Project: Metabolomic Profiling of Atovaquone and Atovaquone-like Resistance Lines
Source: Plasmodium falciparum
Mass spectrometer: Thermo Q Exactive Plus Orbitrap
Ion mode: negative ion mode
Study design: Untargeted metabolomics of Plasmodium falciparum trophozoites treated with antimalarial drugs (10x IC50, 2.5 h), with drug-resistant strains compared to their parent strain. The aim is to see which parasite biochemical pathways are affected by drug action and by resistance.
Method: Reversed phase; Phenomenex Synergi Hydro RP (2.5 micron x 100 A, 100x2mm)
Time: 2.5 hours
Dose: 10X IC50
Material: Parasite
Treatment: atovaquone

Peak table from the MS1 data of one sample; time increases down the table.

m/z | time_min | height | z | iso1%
272.223 | 14.08 | 1.8e5 | 1 | 21
233.103 | 14.08 | 1.5e5 | - | -
158.082 | 14.09 | 5.7e5 | - | -
185.043 | 14.09 | 1.9e5 | - | -
197.080 | 14.10 | 1.0e5 | - | -
272.114 | 14.11 | 5.9e5 | 1 | 14
228.124 | 14.11 | 4.7e5 | - | -
215.177 | 14.11 | 4.0e5 | 1 | 12
211.098 | 14.11 | 2.1e5 | 1 | 11
251.051 | 14.11 | 2.1e5 | - | -
141.056 | 14.11 | 1.4e5 | - | -
348.257 | 14.11 | 1.2e5 | - | -
340.213 | 14.11 | 1.0e5 | - | -
268.119 | 14.14 | 5.8e5 | 1 | 14
212.166 | 14.14 | 2.5e5 | - | -
368.242 | 14.14 | 2.5e5 | 1 | 21
305.081 | 14.14 | 1.9e5 | - | -
322.216 | 14.14 | 1.1e5 | - | -
329.281 | 14.15 | 1.8e5 | 1 | 22
127.001 | 14.17 | 3.9e5 | - | -
198.077 | 14.17 | 1.6e5 | - | -
200.093 | 14.17 | 9.6e4 | - | -
179.083 | 14.17 | 9.3e4 | - | -
296.184 | 14.18 | 2.0e5 | - | -
155.033 | 14.18 | 1.0e5 | - | -
233.103 | 14.19 | 1.5e5 | - | -
319.097 | 14.19 | 1.3e5 | - | -
129.056 | 14.20 | 6.9e5 | 1 | 6
261.096 | 14.20 | 1.1e5 | - | -
211.059 | 14.20 | 9.9e4 | - | -
237.075 | 14.21 | 3.0e5 | 1 | 12
259.166 | 14.21 | 2.0e5 | 1 | 13
305.023 | 14.21 | 1.1e5 | - | -
726.242 | 14.22 | 1.1e5 | 1 | 32
226.145 | 14.25 | 5.7e5 | 1 | 13
299.006 | 14.25 | 3.1e5 | - | -
362.617 | 14.25 | 1.4e5 | 2 | 32
223.020 | 14.26 | 5.0e5 | 1 | 8
170.119 | 14.26 | 4.9e5 | 1 | 10
185.082 | 14.26 | 3.7e5 | 1 | 11
202.988 | 14.26 | 1.7e5 | - | -
153.016 | 14.26 | 1.4e5 | - | -
327.038 | 14.26 | 1.1e5 | - | -
250.115 | 14.26 | 8.9e4 | - | -
217.072 | 14.27 | 2.8e5 | 1 | 10
199.061 | 14.27 | 9.0e4 | - | -
251.112 | 14.28 | 1.8e5 | - | -
232.155 | 14.30 | 4.3e5 | 1 | 12
457.603 | 14.31 | 1.6e5 | 2 | 30
462.067 | 14.32 | 6.9e5 | 1 | 13
327.027 | 14.33 | 1.8e5 | - | -
188.093 | 14.33 | 1.7e5 | - | -
286.166 | 14.33 | 1.3e5 | - | -
136.077 | 14.34 | 4.5e5 | - | -
187.061 | 14.34 | 2.2e5 | - | -
230.530 | 14.34 | 1.5e5 | - | -
194.046 | 14.34 | 1.3e5 | - | -
443.184 | 14.34 | 1.0e5 | 2 | 46
224.057 | 14.35 | 5.3e5 | 1 | 11
391.209 | 14.35 | 2.6e5 | 1 | 16
203.033 | 14.35 | 1.6e5 | - | -
313.130 | 14.35 | 1.5e5 | - | -
300.182 | 14.35 | 1.4e5 | - | -
280.132 | 14.35 | 1.2e5 | - | -
453.213 | 14.36 | 9.2e4 | - | -
443.229 | 14.37 | 3.7e5 | 1 | 22
439.159 | 14.37 | 1.8e5 | 1 | 22
360.130 | 14.38 | 3.2e5 | 1 | 17
419.172 | 14.38 | 3.1e5 | 1 | 26
163.061 | 14.38 | 3.0e5 | - | -
401.339 | 14.38 | 3.0e5 | 1 | 24
244.155 | 14.38 | 2.5e5 | 1 | 15
512.323 | 14.38 | 2.3e5 | 1 | 25
138.020 | 14.38 | 2.2e5 | - | -
123.618 | 14.38 | 1.8e5 | - | -
401.182 | 14.38 | 1.6e5 | 1 | 22
395.111 | 14.38 | 1.5e5 | - | -
445.033 | 14.38 | 1.4e5 | - | -
323.131 | 14.38 | 1.2e5 | - | -
284.151 | 14.38 | 1.0e5 | - | -
584.381 | 14.38 | 9.7e4 | 1 | 31
304.177 | 14.39 | 2.1e5 | 1 | 14
718.306 | 14.40 | 3.6e5 | 1 | 38
240.051 | 14.41 | 1.1e5 | - | -
302.161 | 14.42 | 1.9e5 | - | -
164.035 | 14.42 | 1.3e5 | - | -
169.062 | 14.42 | 1.2e5 | - | -
369.590 | 14.45 | 2.7e5 | 2 | 25
169.087 | 14.45 | 2.3e5 | - | -
316.249 | 14.45 | 1.4e5 | - | -
740.188 | 14.45 | 1.2e5 | - | -
265.127 | 14.46 | 5.7e5 | - | -
404.266 | 14.46 | 4.7e5 | 1 | 20
131.071 | 14.46 | 3.9e5 | 1 | 7
269.137 | 14.46 | 2.7e5 | - | -
159.127 | 14.46 | 1.7e5 | - | -
195.079 | 14.46 | 1.7e5 | - | -
246.120 | 14.46 | 1.6e5 | - | -
159.138 | 14.46 | 1.5e5 | - | -
159.076 | 14.46 | 1.5e5 | - | -
207.101 | 14.46 | 1.4e5 | - | -
206.109 | 14.46 | 1.4e5 | - | -
368.244 | 14.46 | 1.3e5 | - | -
247.116 | 14.47 | 3.3e5 | 1 | 12
263.150 | 14.47 | 8.9e4 | - | -
204.109 | 14.49 | 3.8e5 | - | -
318.229 | 14.49 | 3.6e5 | - | -
202.113 | 14.49 | 3.2e5 | - | -
259.136 | 14.49 | 3.2e5 | 1 | 16
523.286 | 14.49 | 1.7e5 | 1 | 28
255.091 | 14.49 | 1.5e5 | - | -
248.116 | 14.49 | 1.4e5 | - | -
223.116 | 14.49 | 1.2e5 | - | -
525.236 | 14.49 | 1.2e5 | - | -
285.132 | 14.49 | 1.1e5 | - | -
185.099 | 14.49 | 1.0e5 | - | -
123.120 | 14.49 | 9.2e4 | - | -
279.062 | 14.49 | 8.9e4 | - | -
326.202 | 14.50 | 4.4e5 | 1 | 17
249.112 | 14.50 | 3.3e5 | - | -
221.120 | 14.50 | 2.8e5 | - | -
217.125 | 14.50 | 1.5e5 | - | -
417.181 | 14.50 | 1.4e5 | - | -
158.817 | 14.50 | 1.2e5 | - | -
343.099 | 14.50 | 1.0e5 | - | -
317.092 | 14.51 | 4.3e5 | - | -
517.269 | 14.51 | 2.2e5 | 1 | 20
217.061 | 14.51 | 1.6e5 | - | -
257.080 | 14.51 | 1.3e5 | - | -
323.109 | 14.52 | 3.0e5 | 1 | 15
159.139 | 14.52 | 2.0e5 | - | -
317.197 | 14.52 | 1.7e5 | 1 | 16
423.198 | 14.52 | 1.6e5 | - | -
159.067 | 14.52 | 1.5e5 | - | -
398.061 | 14.52 | 1.3e5 | - | -
238.979 | 14.52 | 1.0e5 | - | -
213.111 | 14.52 | 1.0e5 | - | -
335.208 | 14.52 | 9.8e4 | - | -
386.255 | 14.52 | 9.5e4 | - | -
159.073 | 14.52 | 9.2e4 | - | -
183.103 | 14.52 | 2.7e5 | 1 | 17
264.131 | 14.52 | 2.7e5 | - | -
239.090 | 14.52 | 2.6e5 | - | -
339.179 | 14.52 | 2.1e5 | 1 | 22
358.224 | 14.53 | 4.2e5 | 1 | 19
163.061 | 14.53 | 3.0e5 | - | -
336.112 | 14.53 | 1.3e5 | - | -
204.113 | 14.53 | 1.2e5 | - | -
455.229 | 14.54 | 4.3e5 | 1 | 25
159.123 | 14.54 | 3.3e5 | - | -
395.111 | 14.54 | 2.0e5 | - | -
465.230 | 14.54 | 1.9e5 | 1 | 24
386.191 | 14.54 | 1.7e5 | - | -
337.164 | 14.54 | 1.7e5 | - | -
159.129 | 14.54 | 1.3e5 | - | -
315.182 | 14.55 | 2.6e5 | 1 | 22
344.143 | 14.55 | 2.1e5 | - | -
652.194 | 14.55 | 1.3e5 | 1 | 39
306.077 | 14.55 | 1.3e5 | - | -
360.130 | 14.56 | 3.7e5 | 1 | 25
163.061 | 14.56 | 3.4e5 | - | -
584.381 | 14.56 | 3.0e5 | 1 | 38
453.213 | 14.56 | 2.7e5 | 1 | 27
356.147 | 14.56 | 1.2e5 | - | -
219.124 | 14.56 | 1.0e5 | - | -
446.349 | 14.57 | 3.2e5 | 1 | 22
439.159 | 14.57 | 1.7e5 | - | -
237.074 | 14.57 | 1.5e5 | - | -
603.262 | 14.57 | 1.0e5 | - | -
231.087 | 14.58 | 1.8e5 | - | -
159.077 | 14.58 | 1.1e5 | - | -
670.329 | 14.59 | 1.6e5 | 2 | 66
171.012 | 14.59 | 9.8e4 | - | -
327.179 | 14.60 | 6.4e5 | 1 | 15
313.183 | 14.60 | 1.8e5 | - | -
186.077 | 14.60 | 9.3e4 | - | -
145.105 | 14.61 | 1.2e5 | - | -
304.213 | 14.61 | 8.7e4 | - | -
309.093 | 14.62 | 1.1e5 | - | -
291.181 | 14.63 | 5.2e5 | 1 | 14
198.114 | 14.63 | 3.2e5 | - | -
313.163 | 14.63 | 2.3e5 | - | -
344.208 | 14.63 | 1.5e5 | - | -
303.076 | 14.63 | 1.4e5 | - | -
432.333 | 14.63 | 1.4e5 | 1 | 29
213.075 | 14.63 | 1.2e5 | - | -
245.120 | 14.63 | 9.9e4 | - | -
390.250 | 14.63 | 9.2e4 | - | -
251.111 | 14.64 | 3.0e5 | - | -
191.090 | 14.64 | 2.4e5 | - | -
250.115 | 14.64 | 1.4e5 | - | -
374.255 | 14.65 | 6.9e5 | 1 | 20
226.070 | 14.66 | 2.4e5 | - | -
389.266 | 14.66 | 1.4e5 | - | -
196.134 | 14.66 | 1.2e5 | - | -
683.167 | 14.66 | 1.0e5 | - | -
403.282 | 14.67 | 2.0e5 | - | -
316.213 | 14.67 | 2.0e5 | 1 | 20
341.079 | 14.67 | 1.3e5 | - | -
143.108 | 14.68 | 3.6e5 | 1 | 10
224.129 | 14.69 | 2.7e5 | 1 | 14
285.255 | 14.69 | 1.2e5 | - | -
111.082 | 14.70 | 6.4e5 | 1 | 10
274.166 | 14.70 | 5.7e5 | 1 | 14
238.072 | 14.70 | 2.8e5 | - | -
258.098 | 14.70 | 2.4e5 | 1 | 15
230.140 | 14.70 | 2.3e5 | - | -
243.171 | 14.70 | 1.8e5 | - | -
344.183 | 14.70 | 1.7e5 | - | -
402.250 | 14.70 | 1.6e5 | 1 | 25
333.192 | 14.70 | 1.2e5 | - | -
253.145 | 14.70 | 9.1e4 | - | -
259.166 | 14.71 | 1.3e5 | - | -
266.134 | 14.71 | 1.3e5 | - | -
160.935 | 14.71 | 1.3e5 | - | -
279.148 | 14.71 | 1.2e5 | - | -
332.208 | 14.73 | 9.2e4 | - | -
242.213 | 14.74 | 3.0e5 | 1 | 15
632.096 | 14.74 | 2.9e5 | 1 | 18
188.093 | 14.74 | 1.7e5 | - | -
294.170 | 14.74 | 1.3e5 | - | -
254.067 | 14.74 | 1.3e5 | - | -
529.125 | 14.74 | 9.9e4 | - | -
301.213 | 14.74 | 9.3e4 | - | -
225.113 | 14.75 | 5.1e5 | - | -
493.095 | 14.75 | 1.5e5 | - | -
495.223 | 14.77 | 1.6e5 | - | -
203.093 | 14.77 | 1.3e5 | - | -
287.125 | 14.77 | 1.2e5 | - | -
421.162 | 14.77 | 1.1e5 | - | -
485.097 | 14.78 | 1.3e5 | - | -
359.125 | 14.79 | 5.8e5 | - | -
442.208 | 14.79 | 3.7e5 | 1 | 24
471.224 | 14.80 | 5.7e5 | 1 | 27
323.131 | 14.80 | 2.4e5 | 1 | 16
305.055 | 14.80 | 2.3e5 | - | -
584.381 | 14.80 | 2.2e5 | 1 | 36
655.298 | 14.80 | 2.0e5 | 1 | 42
369.189 | 14.80 | 1.8e5 | - | -
536.236 | 14.80 | 1.7e5 | 1 | 28
204.124 | 14.80 | 1.1e5 | - | -
429.086 | 14.80 | 8.8e4 | - | -
473.239 | 14.81 | 5.0e5 | 1 | 26
395.111 | 14.81 | 4.8e5 | 1 | 20
512.323 | 14.81 | 3.6e5 | 1 | 35
595.276 | 14.81 | 3.1e5 | 1 | 35
455.229 | 14.81 | 2.5e5 | 1 | 25
179.472 | 14.81 | 1.5e5 | - | -
123.009 | 14.81 | 1.5e5 | - | -
464.615 | 14.81 | 9.8e4 | 2 | 48
399.166 | 14.81 | 9.2e4 | - | -
439.159 | 14.82 | 6.8e5 | 1 | 21
602.265 | 14.82 | 1.8e5 | - | -
487.219 | 14.82 | 1.5e5 | 1 | 28
379.137 | 14.82 | 1.2e5 | - | -
401.182 | 14.82 | 3.8e5 | - | -
453.213 | 14.82 | 3.4e5 | - | -
217.072 | 14.82 | 1.9e5 | - | -
163.061 | 14.82 | 1.9e5 | - | -
387.166 | 14.82 | 1.1e5 | - | -
469.208 | 14.83 | 1.4e5 | 1 | 25
538.266 | 14.83 | 1.1e5 | - | -
457.208 | 14.84 | 2.9e5 | 1 | 22
191.092 | 14.84 | 1.3e5 | - | -
240.124 | 14.85 | 2.2e5 | 1 | 14
169.051 | 14.85 | 1.4e5 | - | -
125.061 | 14.85 | 1.1e5 | - | -
328.250 | 14.86 | 1.9e5 | 1 | 26
180.034 | 14.86 | 1.8e5 | - | -
468.224 | 14.87 | 2.7e5 | 1 | 24
203.092 | 14.87 | 1.9e5 | - | -
196.025 | 14.88 | 4.2e5 | 1 | 11
137.024 | 14.88 | 3.9e5 | 1 | 9
479.178 | 14.88 | 1.1e5 | - | -
258.208 | 14.88 | 1.1e5 | - | -
197.082 | 14.89 | 1.1e5 | - | -
168.103 | 14.90 | 3.6e5 | 1 | 9
503.959 | 14.90 | 2.8e5 | - | -
230.176 | 14.90 | 2.7e5 | 1 | 11
290.198 | 14.90 | 2.5e5 | 1 | 12
203.093 | 14.90 | 2.4e5 | - | -
389.556 | 14.90 | 1.9e5 | - | -
523.168 | 14.90 | 1.2e5 | - | -
117.019 | 14.90 | 9.0e4 | - | -
126.092 | 14.90 | 8.9e4 | - | -
202.109 | 14.91 | 2.7e5 | - | -
362.603 | 14.91 | 2.7e5 | 2 | 33
142.124 | 14.91 | 2.5e5 | - | -
402.011 | 14.91 | 2.2e5 | - | -
261.135 | 14.91 | 2.2e5 | - | -
289.010 | 14.91 | 2.1e5 | - | -
200.129 | 14.91 | 1.7e5 | - | -
282.207 | 14.91 | 1.2e5 | - | -
266.153 | 14.92 | 3.2e5 | - | -
337.035 | 14.92 | 1.5e5 | - | -
240.485 | 14.92 | 1.2e5 | - | -
199.098 | 14.92 | 1.1e5 | - | -
368.937 | 14.92 | 9.5e4 | - | -
354.984 | 14.93 | 3.0e5 | - | -
353.030 | 14.93 | 1.4e5 | - | -
272.223 | 14.93 | 1.3e5 | - | -
645.015 | 14.93 | 9.9e4 | - | -
154.051 | 14.94 | 3.0e5 | - | -
278.116 | 14.94 | 1.1e5 | - | -
133.014 | 14.95 | 5.6e5 | - | -
129.056 | 14.95 | 4.7e5 | 1 | 7
189.077 | 14.95 | 4.2e5 | 1 | 9
396.994 | 14.95 | 3.4e5 | - | -
354.975 | 14.95 | 3.2e5 | - | -
747.937 | 14.95 | 3.2e5 | 1 | 15
305.045 | 14.95 | 2.4e5 | - | -
116.921 | 14.95 | 1.4e5 | - | -
324.919 | 14.95 | 1.3e5 | - | -
115.004 | 14.95 | 9.2e4 | - | -
399.920 | 14.95 | 9.0e4 | - | -
268.149 | 14.95 | 8.9e4 | - | -
143.071 | 14.96 | 4.3e5 | - | -
290.948 | 14.96 | 3.9e5 | - | -
140.072 | 14.96 | 3.7e5 | - | -
184.986 | 14.96 | 3.3e5 | - | -
362.929 | 14.96 | 2.8e5 | - | -
191.020 | 14.96 | 1.6e5 | - | -
574.875 | 14.96 | 1.4e5 | - | -
131.944 | 14.96 | 1.2e5 | - | -
568.858 | 14.96 | 1.2e5 | - | -
294.962 | 14.96 | 1.2e5 | - | -
264.339 | 14.96 | 1.1e5 | - | -
304.964 | 14.96 | 9.9e4 | - | -
289.952 | 14.96 | 9.8e4 | - | -
278.967 | 14.97 | 3.6e5 | - | -
314.234 | 14.97 | 3.3e5 | 1 | 20
258.099 | 14.97 | 2.7e5 | 1 | 17
232.119 | 14.97 | 1.9e5 | - | -
241.280 | 14.98 | 6.7e5 | - | -
118.992 | 14.98 | 4.3e5 | - | -
547.733 | 14.98 | 4.0e5 | 2 | 50
176.936 | 14.98 | 3.6e5 | - | -
364.877 | 14.98 | 3.3e5 | 1 | 11
115.076 | 14.98 | 3.0e5 | - | -
534.197 | 14.98 | 3.0e5 | 1 | 23
732.121 | 14.98 | 2.3e5 | 1 | 26
283.925 | 14.98 | 2.0e5 | - | -
716.126 | 14.98 | 1.7e5 | - | -
205.072 | 14.98 | 1.6e5 | - | -
377.885 | 14.98 | 1.4e5 | - | -
142.087 | 14.98 | 1.3e5 | - | -
132.923 | 14.98 | 1.3e5 | - | -
137.061 | 14.98 | 1.3e5 | - | -
136.964 | 14.98 | 1.3e5 | - | -
161.082 | 14.98 | 1.1e5 | - | -
869.960 | 14.98 | 9.3e4 | - | -
148.964 | 14.98 | 9.2e4 | - | -
395.102 | 14.99 | 3.8e5 | - | -
818.853 | 14.99 | 2.6e5 | - | -
982.085 | 14.99 | 1.5e5 | 1 | 25
583.823 | 15.00 | 1.5e5 | - | -
688.332 | 15.00 | 9.8e4 | - | -
796.871 | 15.01 | 4.9e5 | 1 | 15
202.072 | 15.01 | 2.0e5 | - | -
571.079 | 15.01 | 1.7e5 | - | -
264.897 | 15.01 | 1.3e5 | - | -
483.224 | 15.01 | 1.0e5 | - | -
349.890 | 15.03 | 1.9e5 | - | -
264.913 | 15.03 | 1.7e5 | - | -
181.014 | 15.03 | 1.6e5 | - | -
265.004 | 15.03 | 1.3e5 | - | -
175.061 | 15.04 | 5.2e5 | - | -
563.094 | 15.04 | 3.0e5 | 1 | 19
213.964 | 15.04 | 1.9e5 | - | -
638.031 | 15.04 | 1.3e5 | - | -
265.009 | 15.04 | 1.1e5 | - | -
264.900 | 15.04 | 9.9e4 | - | -
133.014 | 15.05 | 5.7e5 | 1 | 6
542.297 | 15.05 | 4.7e5 | 1 | 28
163.061 | 15.05 | 3.3e5 | - | -
344.136 | 15.05 | 2.6e5 | - | -
603.262 | 15.05 | 2.5e5 | 1 | 37
169.087 | 15.05 | 2.5e5 | - | -
264.909 | 15.05 | 2.5e5 | - | -
213.077 | 15.05 | 1.5e5 | - | -
421.681 | 15.05 | 1.4e5 | 2 | 36
196.134 | 15.05 | 1.2e5 | - | -
325.126 | 15.05 | 1.1e5 | - | -
284.223 | 15.05 | 9.3e4 | - | -
471.224 | 15.05 | 9.0e4 | - | -
387.130 | 15.06 | 4.2e5 | 1 | 23
595.276 | 15.06 | 3.0e5 | 1 | 32
585.076 | 15.06 | 2.2e5 | 1 | 27
164.035 | 15.06 | 2.0e5 | - | -
179.472 | 15.06 | 1.1e5 | - | -
288.975 | 15.07 | 1.1e5 | - | -
256.228 | 15.07 | 9.5e4 | - | -
129.092 | 15.08 | 4.5e5 | 1 | 7
153.103 | 15.08 | 2.9e5 | - | -
157.051 | 15.08 | 2.9e5 | - | -
363.143 | 15.08 | 2.3e5 | - | -
397.060 | 15.08 | 1.2e5 | - | -
654.904 | 15.08 | 1.2e5 | - | -
748.921 | 15.09 | 6.1e5 | 1 | 12
250.121 | 15.09 | 1.5e5 | - | -
